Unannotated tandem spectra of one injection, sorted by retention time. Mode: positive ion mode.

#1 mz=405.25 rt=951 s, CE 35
126.12/87
127.96/189
157.08/999
158.08/36
173.08/57
249.06/905
250.07/48
387.02/104
388.04/31

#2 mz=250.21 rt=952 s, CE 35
101.13/64
114.98/322
115.99/22
117.03/127
132.90/26
172.96/999
174.02/110
175.01/80
230.94/58

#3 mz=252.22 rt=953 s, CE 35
175.08/31
207.05/999
208.11/82

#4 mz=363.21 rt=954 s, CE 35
126.00/144
128.05/77
157.02/999
157.97/61
207.12/21
272.05/20
315.93/26

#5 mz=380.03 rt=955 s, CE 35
309.96/245
311.09/572
311.99/999
313.09/116

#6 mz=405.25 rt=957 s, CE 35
126.02/92
128.03/141
157.09/999
158.06/32
173.05/63
249.06/912
250.12/40
387.09/42

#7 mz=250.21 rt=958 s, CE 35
101.03/63
115.00/310
115.99/22
117.00/127
172.98/999
174.03/105
175.05/75
230.83/50

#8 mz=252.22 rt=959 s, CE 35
174.19/25
175.11/31
207.08/999
208.11/106

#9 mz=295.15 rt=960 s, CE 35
173.07/22
249.08/999
250.07/161
278.10/113

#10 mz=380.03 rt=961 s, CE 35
309.97/239
311.00/435
311.94/999
312.92/126

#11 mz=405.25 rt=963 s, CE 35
126.00/94
128.04/170
157.01/999
158.05/22
173.09/57
242.04/57
249.02/917
250.11/22
386.18/24
387.07/151
387.98/62

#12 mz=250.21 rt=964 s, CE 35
101.09/55
114.98/325
116.04/22
116.98/133
133.02/22
173.02/999
174.03/125
174.99/96
230.95/72

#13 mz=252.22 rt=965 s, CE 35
172.91/21
174.22/22
175.03/34
207.03/999
208.01/113

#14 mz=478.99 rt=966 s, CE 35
437.98/999
438.96/147
455.57/153
456.69/23

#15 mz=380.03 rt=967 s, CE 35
309.93/122
310.90/395
311.92/999
312.97/118

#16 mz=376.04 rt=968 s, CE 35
307.99/999
308.95/122

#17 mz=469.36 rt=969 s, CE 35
233.29/120
235.24/999
237.02/171
297.24/383
307.10/111
308.24/97
321.99/82
376.98/88
387.11/123
401.26/99
422.87/267
424.05/192
425.05/162
426.86/153
427.88/225
428.76/286
429.67/109
445.97/132
448.80/83
451.20/412
452.23/318
453.23/308

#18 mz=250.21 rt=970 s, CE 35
101.02/64
114.98/310
116.07/26
117.09/106
173.02/999
174.02/102
174.96/60
230.94/54

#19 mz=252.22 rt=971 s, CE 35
175.16/33
195.09/24
207.09/999
208.04/76
234.09/26

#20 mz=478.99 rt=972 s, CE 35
437.99/999
438.99/175
455.50/156
456.57/26

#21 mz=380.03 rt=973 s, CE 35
309.99/162
310.98/397
311.92/999
312.91/130

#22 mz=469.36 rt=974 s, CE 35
233.23/115
235.29/999
237.16/203
297.09/365
309.14/102
340.12/77
381.49/77
422.88/415
423.89/142
424.86/374
426.13/105
426.86/123
427.79/231
428.97/231
431.97/122
433.02/88
445.72/75
448.30/76
450.80/284
451.94/319
453.09/199
454.26/174

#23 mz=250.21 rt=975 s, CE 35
101.05/61
115.02/305
116.02/23
117.12/129
172.98/999
174.02/121
174.99/66
230.97/60

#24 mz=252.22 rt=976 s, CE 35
175.16/22
207.07/999
208.12/72
210.17/29
211.15/34

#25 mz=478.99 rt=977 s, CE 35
437.93/999
438.95/181
454.99/44
455.69/129

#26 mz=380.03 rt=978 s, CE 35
309.98/190
310.99/449
311.98/999
312.98/110

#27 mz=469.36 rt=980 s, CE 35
233.27/113
235.16/980
236.96/278
297.18/563
301.29/197
308.29/133
340.98/149
356.68/126
423.00/668
424.03/431
425.00/430
426.14/133
428.27/999
428.91/373
433.13/148
439.49/173
450.96/478
451.92/386
453.17/205
454.24/133
457.97/115
460.83/175

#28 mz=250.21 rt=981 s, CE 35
101.14/64
114.98/331
116.09/28
117.03/113
173.01/999
174.01/133
175.10/73
209.08/27
230.89/61

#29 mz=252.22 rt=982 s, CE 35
175.02/36
207.02/999
208.02/120
209.87/38
211.04/23
234.10/24

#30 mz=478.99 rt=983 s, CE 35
437.96/999
439.00/174
455.52/143

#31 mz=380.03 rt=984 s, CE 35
309.99/180
311.00/394
311.96/999
312.99/117

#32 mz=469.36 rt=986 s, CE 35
233.31/229
235.26/999
237.11/239
242.92/184
297.15/575
301.21/163
338.94/260
340.94/173
355.14/344
357.00/187
405.13/199
422.94/838
424.00/475
425.04/639
428.21/579
429.05/453
429.94/189
446.50/182
451.16/501
452.09/273
453.12/359
454.19/179

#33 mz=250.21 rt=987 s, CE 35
101.23/54
114.95/338
116.19/25
117.04/94
173.00/999
174.02/99
174.98/72
230.94/52

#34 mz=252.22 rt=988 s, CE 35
175.09/40
207.09/999
208.09/103
209.98/24
211.07/29

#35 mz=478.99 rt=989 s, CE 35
437.94/999
439.04/175
454.77/34
455.59/139
456.60/21

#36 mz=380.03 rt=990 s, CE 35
309.93/170
310.96/427
311.92/999
313.02/116

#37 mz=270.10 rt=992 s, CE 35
103.37/31
143.07/34
147.06/36
185.13/390
186.12/51
199.26/34
203.85/49
212.23/94
225.20/48
226.15/46
227.96/56
229.15/211
233.16/91
240.33/57
241.25/35
242.47/32
243.24/999
244.06/71
251.48/39
253.14/225
257.99/42
266.34/32

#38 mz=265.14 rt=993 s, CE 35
145.06/167
162.27/40
162.97/499
180.05/999
181.12/42
202.15/25
217.89/22
219.26/24
220.85/112
222.95/32
238.01/31
247.24/119
248.09/936
249.12/140

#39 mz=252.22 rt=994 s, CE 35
175.05/46
207.03/999
208.18/86

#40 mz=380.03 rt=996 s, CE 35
309.99/167
310.99/438
311.95/999
312.94/127

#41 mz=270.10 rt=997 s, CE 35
185.15/420
211.87/60
212.92/51
226.57/77
227.17/50
229.04/36
233.05/21
240.29/25
243.02/999
244.09/63
251.20/95
252.65/89
254.03/21

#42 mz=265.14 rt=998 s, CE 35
85.06/32
127.08/24
145.04/178
162.41/95
163.06/455
164.16/32
180.03/879
181.13/25
220.90/70
238.04/29
247.15/75
248.11/999
249.20/61

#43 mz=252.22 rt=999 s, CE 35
175.19/29
207.09/999
208.16/104
224.98/22

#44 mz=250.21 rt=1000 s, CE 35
101.08/68
114.94/301
116.07/25
117.02/118
132.97/26
173.06/999
174.06/92
175.05/97
230.99/41

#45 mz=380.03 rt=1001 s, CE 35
309.98/173
310.95/400
311.92/999
312.94/136

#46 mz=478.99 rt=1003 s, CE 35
437.99/999
438.97/150
454.69/22
455.52/129

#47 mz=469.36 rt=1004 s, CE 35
235.22/999
237.24/295
297.17/649
345.59/295
346.58/143
385.88/145
409.07/140
410.69/165
422.89/463
423.97/537
425.07/473
427.18/164
427.97/266
428.97/549
432.55/171
445.53/228
447.55/123
451.12/290
451.99/257
452.96/518
459.90/377
461.85/219

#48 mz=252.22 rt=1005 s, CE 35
174.42/20
175.09/31
207.08/999
208.15/88
211.10/34

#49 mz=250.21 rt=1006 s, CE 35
100.96/57
114.95/356
116.96/99
133.07/22
173.01/999
174.01/123
175.06/78
230.98/50

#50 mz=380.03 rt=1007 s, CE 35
310.02/184
311.01/428
312.00/999
313.05/143

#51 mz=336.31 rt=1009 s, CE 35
130.11/180
173.04/60
243.14/22
249.02/999
250.13/88
291.07/29
293.90/41
294.92/41
295.77/41
314.44/23
317.04/41
318.18/29
319.10/33

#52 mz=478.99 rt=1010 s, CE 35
437.94/999
438.93/151
454.83/29
455.64/143

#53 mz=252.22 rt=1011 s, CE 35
175.09/36
195.17/28
207.12/999
208.17/79
211.01/31

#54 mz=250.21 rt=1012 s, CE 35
101.06/54
115.00/294
116.03/27
117.15/118
133.03/22
172.98/999
173.99/93
174.98/69
231.11/67

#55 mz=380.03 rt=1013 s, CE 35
309.99/185
310.95/373
311.92/999
312.95/121

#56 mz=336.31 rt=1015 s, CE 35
130.21/31
173.09/60
249.05/999
250.17/96

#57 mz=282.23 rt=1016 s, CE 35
88.03/171
195.08/999
196.16/73
239.93/22

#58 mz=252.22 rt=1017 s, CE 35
120.12/43
173.01/36
175.11/49
207.06/999
208.11/106
211.13/49
233.12/31
235.02/21

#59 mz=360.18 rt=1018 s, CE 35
128.17/22
185.22/47
231.06/999
232.24/103
285.20/112
303.25/27
313.13/56
314.20/26
315.19/40

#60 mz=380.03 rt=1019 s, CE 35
309.94/176
311.01/416
311.97/999
312.98/109

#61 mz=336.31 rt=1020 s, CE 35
130.18/75
173.01/59
249.05/999
250.11/100
317.06/21
318.11/25

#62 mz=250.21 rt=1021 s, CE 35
101.12/60
114.97/305
115.88/26
117.01/133
173.01/999
174.02/117
174.97/93
230.88/63

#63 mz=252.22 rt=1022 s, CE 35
120.05/23
175.08/43
207.09/999
208.18/130
210.99/22
234.15/29
235.09/30

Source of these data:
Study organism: Lotus japonicus
Instrument: LTQ-FT (Thermo Fisher Scientific)
Sample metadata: ecotype: MG-20; organism: Lotus japonicus; tissue: stem
Data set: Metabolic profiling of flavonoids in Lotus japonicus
